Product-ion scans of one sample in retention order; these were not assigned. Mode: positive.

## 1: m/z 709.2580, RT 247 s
403.095 999
403.205 535
177.060 224
353.188 220
177.050 172
670.136 170
145.035 168
383.155 149
306.074 137
421.116 137
707.307 131
320.125 129
329.094 129
447.087 127
592.277 125
405.112 113
245.054 111
367.171 107

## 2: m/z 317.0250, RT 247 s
302.043 999
299.092 811
136.063 643
279.091 528
302.213 464
119.083 439
187.074 422
122.067 417
277.088 415
270.080 392
134.067 373
275.042 372
276.984 357
258.094 292
236.998 278
185.125 271
275.064 262
193.050 245

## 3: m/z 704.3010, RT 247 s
177.055 999
527.228 424
145.030 353
528.228 324
510.197 312
555.030 206
646.019 196
686.454 154
305.121 150
352.123 147
178.058 142
163.034 129
321.106 115
529.236 115
590.067 111
510.227 110
686.211 97
460.120 96

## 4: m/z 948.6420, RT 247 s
177.049 999
751.249 624
444.979 514
123.049 442
510.191 365
145.027 336
855.878 336
904.196 322
656.021 274
657.379 269
284.278 259
867.455 259
447.135 255
441.260 245
488.064 231
590.061 226
797.930 216
557.245 207

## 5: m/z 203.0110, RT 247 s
179.038 999
186.055 656
145.030 524
164.042 359
160.048 279
162.001 264
171.043 262
161.059 242
164.064 239
162.997 228
117.066 228
164.019 211
158.060 206
171.082 192
147.078 169
107.083 166
119.055 146
110.018 144

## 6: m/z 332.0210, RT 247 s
316.093 999
200.094 460
271.100 228
317.096 199
293.104 151
275.077 134
285.067 131
121.065 130
201.103 129
296.155 111
257.124 87
291.101 84
162.983 77
317.164 77
317.213 75
299.085 74
170.027 73
247.034 73

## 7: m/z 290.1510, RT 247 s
136.063 999
273.177 303
274.216 225
274.187 197
246.168 119
275.189 110
244.061 105
247.176 102
274.057 91
133.039 88
159.082 84
209.025 78
251.044 78
249.077 74
275.079 71
190.950 70
249.183 69
149.096 67

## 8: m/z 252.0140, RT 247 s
225.097 999
211.086 774
175.054 711
227.065 616
210.065 573
238.070 449
151.035 429
239.065 419
213.066 398
105.067 394
225.067 371
214.032 358
195.039 334
191.011 333
155.061 328
226.043 323
184.081 308
237.052 277

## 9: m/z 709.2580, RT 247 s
145.027 999
184.079 642
627.034 599
403.096 580
463.128 507
305.082 455
156.082 414
235.102 393
468.280 378
611.365 357
620.154 342
623.315 342
510.149 332
177.049 329
147.043 288
404.099 285
638.097 285
213.063 280

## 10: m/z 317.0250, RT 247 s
299.088 999
279.095 750
136.068 437
255.061 408
302.032 390
300.136 378
287.069 360
161.009 352
270.082 342
286.179 334
293.293 328
302.065 326
175.111 304
105.069 293
187.113 279
292.195 279
271.102 270
135.083 265

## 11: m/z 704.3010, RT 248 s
177.055 999
145.029 480
510.198 379
251.090 364
222.004 298
511.193 269
263.051 242
477.119 221
497.214 218
410.004 208
152.033 205
125.093 180
201.059 180
207.026 177
483.111 172
421.099 172
322.097 166
624.217 162

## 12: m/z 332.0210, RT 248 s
316.091 999
271.095 501
317.093 396
293.096 352
291.110 344
317.155 333
299.090 329
293.131 285
300.086 201
190.003 200
313.263 198
317.111 195
121.068 190
292.109 168
215.107 159
290.204 152
145.109 146
291.083 138

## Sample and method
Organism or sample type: Lecanicillium psalliotae
MS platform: Xevo TQ MS
Study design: Pure cultures of the hyperparasitic fungus Lecanicillium psalliotae were grown on different solid substrates (oats, brown rice, white rice, coffee) to compare their metabolite profiles. Runs include blanks and a pooled QC.
Strain: H35
Medium: oats
Dataset: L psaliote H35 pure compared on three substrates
